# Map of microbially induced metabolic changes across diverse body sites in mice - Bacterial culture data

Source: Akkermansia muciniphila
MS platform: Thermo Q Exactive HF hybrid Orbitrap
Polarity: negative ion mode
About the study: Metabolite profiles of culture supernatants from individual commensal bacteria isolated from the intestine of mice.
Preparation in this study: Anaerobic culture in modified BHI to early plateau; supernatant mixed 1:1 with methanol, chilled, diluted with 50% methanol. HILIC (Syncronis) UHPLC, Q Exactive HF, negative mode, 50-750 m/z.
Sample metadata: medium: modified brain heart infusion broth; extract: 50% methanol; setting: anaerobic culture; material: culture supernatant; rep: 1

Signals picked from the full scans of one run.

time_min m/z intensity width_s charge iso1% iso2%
6.39 630.875 1.4e4 6 - - -
6.39 638.862 1.3e4 6 - - -
6.40 494.931 3.8e4 13 - - -
6.40 360.972 2.4e4 23 - - -
6.40 682.811 2.4e4 22 - - -
6.40 594.840 1.7e4 12 - - -
6.41 530.863 8.4e4 20 - - -
6.41 466.077 6.2e4 27 - - -
6.41 538.879 5.0e4 16 - - -
6.41 287.970 2.8e4 25 - - -
6.41 324.906 2.3e4 25 - - -
6.41 485.871 1.9e4 19 1 32 -
6.41 551.281 1.8e4 4 - - -
6.41 714.836 1.3e4 7 - - -
6.41 748.829 1.2e4 11 - - -
6.42 84.990 9.3e4 4 - - -
6.42 470.892 6.7e4 19 - - -
6.42 369.176 5.3e4 5 1 19 -
6.42 395.892 4.2e4 14 1 35 -
6.42 392.893 3.6e4 23 - - -
6.42 420.072 3.6e4 17 - - -
6.42 614.824 3.2e4 22 - - -
6.42 249.032 2.7e4 12 - - -
6.42 562.918 2.4e4 12 - - -
6.42 317.052 1.7e4 6 - - -
6.42 437.163 1.6e4 3 - - -
6.42 112.665 1.6e4 4 - - -
6.42 113.307 1.5e4 8 - - -
6.42 496.946 1.3e4 12 - - -
6.42 428.959 1.3e4 19 - - -
6.42 229.118 1.3e4 6 - - -
6.43 316.737 1.2e5 28 - - -
6.43 688.830 9.5e4 18 1 15 13
6.43 318.735 5.3e4 28 - - -
6.43 299.917 3.0e4 30 - - -
6.43 367.904 2.2e4 25 - - -
6.43 423.944 1.8e4 6 - - -
6.43 179.879 1.2e4 11 - - -
6.43 564.226 1.2e4 2 - - -
6.44 470.898 2.5e4 17 - - -
6.44 542.244 1.4e4 4 - - -
6.44 398.884 1.3e4 22 - - -
6.44 348.118 1.3e4 3 - - -
6.44 146.908 1.3e4 22 - - -
6.45 192.928 3.1e4 4 - - -
6.45 554.853 2.8e4 19 - - -
6.45 219.983 1.2e4 27 - - -
6.47 112.975 3.2e4 4 - - -
6.48 266.931 6.7e4 23 - - -
6.48 112.993 3.6e4 8 - - -
6.48 192.928 3.4e4 3 - - -
6.48 486.866 3.2e4 19 - - -
6.48 112.977 2.9e4 3 - - -
6.48 368.178 2.3e4 10 - - -
6.48 249.804 2.1e4 25 - - -
6.49 113.989 3.2e4 23 - - -
6.49 306.155 2.8e4 4 - - -
6.49 427.181 2.0e4 4 - - -
6.49 113.010 1.9e4 2 - - -
6.49 162.967 1.4e4 6 - - -
6.49 352.161 1.3e4 4 - - -
6.50 94.980 5.1e4 4 - - -
6.50 123.911 4.4e4 9 - - -
6.50 112.978 3.6e4 9 - - -
6.50 704.803 2.6e4 19 - - -
6.50 301.195 1.2e4 12 - - -
6.51 433.043 3.2e4 6 - - -
6.51 569.017 1.3e4 5 - - -
6.52 365.056 5.7e4 6 1 14 -
6.52 534.064 2.4e4 24 - - -
6.52 501.030 2.1e4 5 - - -
6.52 185.056 1.6e4 6 - - -
6.52 313.043 1.2e4 4 - - -
6.52 517.004 1.2e4 4 - - -
6.53 300.191 6.6e4 9 - - -
6.53 279.133 5.0e4 4 - - -
6.53 350.892 2.9e4 21 - - -
6.53 352.085 2.4e4 28 - - -
6.53 198.944 2.3e4 22 - - -
6.53 226.799 2.0e4 13 - - -
6.53 347.121 1.9e4 4 - - -
6.53 494.824 1.5e4 13 - - -
6.53 562.811 1.4e4 14 - - -
6.53 502.840 1.3e4 9 - - -
6.53 190.841 1.3e4 14 - - -
6.53 319.051 1.3e4 6 - - -
6.53 436.165 1.2e4 8 - - -
6.53 630.798 1.2e4 14 - - -
6.54 84.990 8.0e4 4 - - -
6.54 568.829 4.3e4 15 - - -
6.54 636.816 2.9e4 18 - - -
6.54 327.133 2.8e4 4 - - -
6.54 165.902 1.3e4 14 - - -
6.54 234.831 1.2e4 13 - - -
6.55 410.862 1.2e5 27 1 7 6
6.55 280.907 1.0e5 16 - - -
6.55 121.912 9.5e4 14 - - -
6.55 342.875 5.9e4 33 - - -
6.55 546.837 4.1e4 24 - - -
6.55 192.928 3.5e4 4 - - -
6.55 500.842 3.4e4 16 - - -
6.55 112.977 2.9e4 4 - - -
6.55 355.161 2.9e4 4 - - -
6.55 432.855 2.8e4 13 - - -
6.55 625.333 2.2e4 9 1 38 -
6.55 364.868 2.0e4 12 - - -
6.55 282.905 1.9e4 13 - - -
6.55 553.858 1.8e4 18 1 44 -
6.55 180.927 1.7e4 6 - - -
6.55 602.052 1.6e4 21 - - -
6.56 102.948 9.7e4 12 - - -
6.56 179.055 4.0e4 8 - - -
6.56 112.995 3.4e4 4 - - -
6.56 482.051 2.3e4 15 - - -
6.57 112.993 3.4e4 11 - - -
6.57 426.836 1.4e4 11 - - -
6.57 98.906 1.4e4 11 - - -
6.58 478.850 5.4e4 25 1 11 -
6.58 192.928 3.8e4 3 - - -
6.58 268.176 2.9e4 6 - - -
6.58 256.093 2.6e4 6 - - -
6.58 349.897 1.2e4 17 - - -
6.59 130.957 1.1e5 31 - - -
6.59 281.110 6.7e4 4 1 11 -
6.59 417.085 1.5e4 4 - - -
6.61 349.097 2.5e4 4 - - -
6.62 331.106 3.8e4 3 - - -
6.62 329.110 3.3e4 3 - - -
6.62 129.962 2.5e4 29 - - -
6.62 550.038 2.0e4 9 - - -
6.62 397.097 1.6e4 3 - - -
6.62 315.098 1.5e4 3 - - -
6.63 113.007 1.3e5 4 - - -
6.63 224.802 9.5e4 14 - - -
6.63 159.869 8.8e4 11 - - -
6.63 442.892 4.3e4 4 - - -
6.63 458.866 3.6e4 7 - - -
6.63 526.853 3.5e4 2 - - -
6.63 226.801 3.4e4 10 - - -
6.63 228.797 1.7e4 14 - - -
6.63 542.827 1.5e4 2 - - -
6.63 406.852 1.5e4 2 - - -
6.64 254.904 1.2e5 2 - - -
6.64 312.863 1.2e5 2 - - -
6.64 136.909 1.1e5 19 - - -
6.64 322.891 1.1e5 2 - - -
6.64 364.876 9.6e4 2 - - -
6.64 374.905 8.6e4 3 - - -
6.64 308.915 8.1e4 2 - - -
6.64 314.860 6.0e4 3 - - -
6.64 390.879 5.5e4 3 - - -
6.64 324.888 3.4e4 2 - - -
6.64 186.917 2.8e4 4 - - -
6.64 316.873 2.6e4 3 - - -
6.64 338.865 1.9e4 3 - - -
6.64 270.878 1.5e4 4 - - -
6.65 183.847 5.3e4 2 - - -
6.65 182.896 5.3e4 19 - - -
6.65 144.967 3.8e4 3 - - -
6.65 185.844 3.7e4 2 - - -
6.65 102.976 2.9e4 5 - - -
6.65 92.933 1.6e4 4 - - -
6.66 125.873 9.3e4 6 - - -
6.66 292.805 7.5e4 14 - - -
6.66 209.833 5.1e4 8 - - -
6.66 352.760 4.6e4 14 - - -
6.66 265.849 2.5e4 3 - - -
6.66 319.081 2.1e4 3 - - -
6.66 472.625 1.9e4 6 - - -
6.66 267.846 1.7e4 2 - - -
6.66 606.513 1.4e4 4 - - -
6.67 228.812 1.2e5 9 - - -
6.67 460.646 1.2e5 9 - - -
6.67 458.649 1.1e5 8 - - -
6.67 358.706 9.7e4 8 - - -
6.67 442.675 9.3e4 9 - - -
6.67 518.604 8.9e4 9 - - -
6.67 214.835 8.8e4 10 - - -
6.67 388.710 8.0e4 10 - - -
6.67 120.927 7.7e4 17 - - -
6.67 398.693 7.2e4 8 - - -
6.67 382.719 7.1e4 9 - - -
6.67 516.607 7.1e4 9 - - -
6.67 404.684 7.0e4 9 - - -
6.67 360.703 6.8e4 6 - - -
6.67 247.111 6.7e4 4 - - -
6.67 476.619 6.4e4 8 - - -
6.67 520.601 6.3e4 9 - - -
6.67 576.562 6.1e4 9 - - -
6.67 474.622 6.1e4 5 - - -
6.67 156.877 5.8e4 8 - - -
6.67 380.030 5.8e4 12 - - -
6.67 578.559 5.3e4 10 - - -
6.67 112.897 4.6e4 10 - - -
6.67 456.651 4.4e4 8 - - -
6.67 356.709 4.3e4 8 - - -
6.67 536.575 4.0e4 7 - - -
6.67 478.616 3.8e4 8 - - -
6.67 440.677 3.8e4 8 - - -
6.67 594.533 3.7e4 7 - - -
6.67 82.972 3.7e4 3 - - -
6.67 420.658 3.7e4 8 - - -
6.67 532.581 3.6e4 6 - - -
6.67 406.681 3.6e4 8 - - -
6.67 221.902 3.6e4 12 - - -
6.67 332.749 3.4e4 10 - - -
6.67 558.591 3.3e4 7 - - -
6.67 514.610 2.7e4 6 - - -
6.67 182.834 2.7e4 6 - - -
6.67 297.099 2.7e4 2 - - -
6.67 321.078 2.7e4 12 - - -
6.67 414.667 2.6e4 9 - - -
6.67 220.797 2.3e4 9 - - -
6.67 596.530 2.2e4 8 - - -
6.67 211.873 2.1e4 7 - - -
6.67 636.518 2.0e4 8 - - -
6.67 480.613 2.0e4 8 - - -
6.67 652.492 1.9e4 2 - - -
6.67 434.635 1.7e4 7 - - -
6.67 582.553 1.7e4 7 - - -
6.67 223.899 1.6e4 9 - - -
6.67 513.648 1.5e4 3 - - -
6.67 316.721 1.5e4 5 - - -
6.67 374.679 1.5e4 5 - - -
6.67 620.544 1.5e4 9 - - -
6.67 305.069 1.5e4 3 - - -
6.67 632.524 1.5e4 8 - - -
6.67 453.962 1.4e4 12 - - -
6.67 490.596 1.4e4 7 - - -
6.67 222.794 1.4e4 8 - - -
6.67 439.716 1.3e4 3 - - -
6.67 552.549 1.3e4 4 - - -
6.67 499.672 1.3e4 4 - - -
6.67 199.751 1.2e4 5 - - -
6.67 174.860 1.2e4 7 - - -
6.68 288.767 1.2e5 10 - - -
6.68 112.896 1.2e5 10 - - -
6.68 444.672 1.1e5 10 - - -
6.68 346.726 9.5e4 7 - - -
6.68 462.643 7.5e4 9 - - -
6.68 446.669 7.0e4 9 - - -
6.68 418.661 6.7e4 7 - - -
6.68 500.633 5.5e4 10 - - -
6.68 437.988 4.0e4 12 - - -
6.68 522.598 3.9e4 8 - - -
6.68 242.789 3.6e4 8 - - -
6.68 506.624 3.3e4 9 - - -
6.68 590.539 3.1e4 7 - - -
6.68 355.160 2.9e4 5 - - -
6.68 240.792 2.9e4 8 - - -
6.68 391.137 2.7e4 6 - - -
6.68 448.666 2.6e4 10 - - -
6.68 348.723 2.5e4 6 - - -
6.68 230.809 2.4e4 8 - - -
6.68 290.764 2.2e4 5 - - -
6.68 497.674 2.1e4 4 - - -
6.68 178.858 2.0e4 7 - - -
6.68 550.552 2.0e4 6 - - -
6.68 455.690 2.0e4 3 - - -
6.68 432.638 1.9e4 6 - - -
6.68 524.595 1.9e4 5 - - -
6.68 494.590 1.8e4 4 - - -
6.68 492.593 1.7e4 8 - - -
6.68 650.494 1.5e4 8 - - -
6.68 437.719 1.5e4 4 - - -
6.68 654.489 1.3e4 5 - - -
6.68 451.965 1.3e4 5 - - -
6.68 638.515 1.3e4 9 - - -
6.68 323.075 1.3e4 2 - - -
6.68 610.507 1.3e4 7 - - -
6.68 336.713 1.2e4 5 - - -
6.68 432.764 1.2e4 5 - - -
6.69 203.798 3.3e4 5 - - -
6.69 218.799 1.6e4 8 - - -
6.69 244.786 1.4e4 7 - - -
6.69 515.645 1.3e4 3 - - -
6.70 298.750 8.5e4 8 - - -
6.70 302.744 7.5e4 9 - - -
6.70 592.536 5.1e4 7 - - -
6.70 562.585 3.7e4 9 - - -
6.70 538.572 2.6e4 7 - - -
6.70 164.874 1.8e4 5 - - -
6.70 553.905 1.6e4 10 - - -
6.70 478.147 1.6e4 3 - - -
6.70 530.583 1.6e4 6 - - -
6.70 618.547 1.4e4 8 - - -
6.70 648.497 1.4e4 4 - - -
6.70 170.855 1.4e4 7 - - -
6.70 694.476 1.3e4 7 - - -
6.71 378.033 7.9e4 13 - - -
6.71 170.854 7.2e4 8 - - -
6.71 502.630 7.1e4 10 - - -
6.71 217.029 6.7e4 8 - - -
6.71 416.664 6.0e4 9 - - -
6.71 504.627 5.4e4 11 - - -
6.71 534.578 4.6e4 9 - - -
6.71 136.861 4.4e4 9 - - -
6.71 574.565 4.4e4 10 - - -
6.71 362.700 3.2e4 6 - - -
6.71 390.707 3.1e4 8 - - -
6.71 464.639 3.1e4 8 - - -
6.71 304.741 2.6e4 8 - - -
6.71 324.932 2.4e4 5 - - -
6.71 197.755 2.3e4 7 - - -
6.71 184.831 2.3e4 7 - - -
6.71 92.933 2.2e4 7 - - -
6.71 572.568 1.8e4 6 - - -
6.71 439.985 1.6e4 10 - - -
6.71 608.510 1.4e4 8 - - -
6.71 394.006 1.4e4 10 - - -
6.71 159.844 1.2e4 7 - - -
6.71 497.943 1.2e4 11 - - -
6.71 94.931 1.2e4 10 - - -
6.72 92.911 1.3e5 7 - - -
6.72 94.907 8.5e4 5 - - -
6.72 82.972 5.0e4 7 - - -
6.72 274.791 4.8e4 10 - - -
6.72 560.588 4.2e4 10 - - -
6.72 164.796 2.7e4 5 - - -
6.72 564.582 2.0e4 10 - - -
6.72 634.521 2.0e4 9 - - -
6.72 498.636 1.9e4 10 - - -
6.72 92.935 1.7e4 5 - - -
6.72 328.113 1.7e4 4 - - -
6.72 120.928 1.6e4 14 - - -
6.72 176.888 1.4e4 12 - - -
6.72 94.917 1.4e4 12 - - -
6.72 422.655 1.3e4 5 - - -
6.72 382.027 1.2e4 8 - - -
6.73 499.202 1.1e5 4 1 26 -
6.73 80.974 1.1e5 10 - - -
6.73 222.029 8.1e4 5 - - -
6.73 435.991 3.7e4 12 - - -
6.73 102.937 3.5e4 18 - - -
6.73 410.719 3.3e4 13 - - -
6.73 224.026 3.3e4 5 - - -
6.73 215.867 2.5e4 5 - - -
6.73 429.197 2.5e4 5 - - -
6.73 200.047 2.3e4 4 - - -
6.73 493.949 2.2e4 12 - - -
6.73 468.677 2.0e4 13 - - -
6.73 336.168 2.0e4 12 - - -
6.73 92.922 2.0e4 7 - - -
6.73 92.933 1.8e4 10 - - -
6.73 248.032 1.8e4 4 - - -
6.73 177.859 1.7e4 7 - - -
6.73 257.113 1.5e4 8 - - -
6.73 94.919 1.4e4 5 - - -
6.73 428.690 1.4e4 6 - - -
6.73 368.734 1.2e4 13 - - -
6.74 299.972 3.1e4 5 - - -
6.74 310.000 1.5e4 5 - - -
6.75 289.943 5.8e4 7 - - -
6.75 521.184 2.2e4 4 - - -
6.75 340.781 2.2e4 11 - - -
6.75 147.044 1.8e4 7 - - -
6.76 291.940 4.1e4 6 - - -
6.76 300.045 3.9e4 7 - - -
6.76 394.745 3.7e4 14 - - -
6.76 354.758 3.5e4 11 - - -
6.76 117.019 3.4e4 14 - - -
6.76 580.556 3.2e4 9 - - -
6.76 495.946 2.5e4 12 - - -
6.76 326.909 2.5e4 4 - - -
6.76 290.016 2.2e4 5 - - -
6.76 419.155 2.0e4 4 - - -
6.76 324.911 1.8e4 4 - - -
6.76 217.864 1.8e4 5 - - -
6.76 310.776 1.6e4 14 - - -
6.76 398.739 1.4e4 14 - - -
6.76 472.671 1.4e4 11 - - -
6.76 525.246 1.3e4 5 - - -
6.76 279.987 1.2e4 4 - - -
6.77 279.108 9.0e4 5 1 11 -
6.77 92.911 8.9e4 2 - - -
6.77 322.071 8.8e4 14 - - -
6.77 336.787 8.7e4 14 - - -
6.77 57.975 6.8e4 5 - - -
6.77 296.799 4.3e4 14 - - -
6.77 183.847 3.4e4 5 - - -
6.77 470.674 2.5e4 12 - - -
6.77 358.003 1.3e4 8 - - -
6.77 92.007 1.3e4 16 - - -
6.77 368.032 1.2e4 4 - - -
6.78 92.944 7.8e4 6 - - -
6.78 300.119 6.4e4 5 - - -
6.78 204.042 3.8e4 6 - - -
6.78 350.763 3.7e4 9 - - -
6.78 84.009 3.1e4 11 - - -
6.78 489.270 2.6e4 7 - - -
6.78 633.323 2.6e4 7 - - -
6.78 336.095 2.5e4 4 - - -
6.78 104.961 2.3e4 15 - - -
6.78 286.139 1.9e4 4 - - -
6.78 377.121 1.8e4 2 - - -
6.78 356.755 1.7e4 8 - - -
6.78 341.145 1.7e4 4 - - -
6.78 408.722 1.7e4 13 - - -
6.78 456.697 1.6e4 8 - - -
6.78 164.875 1.6e4 8 - - -
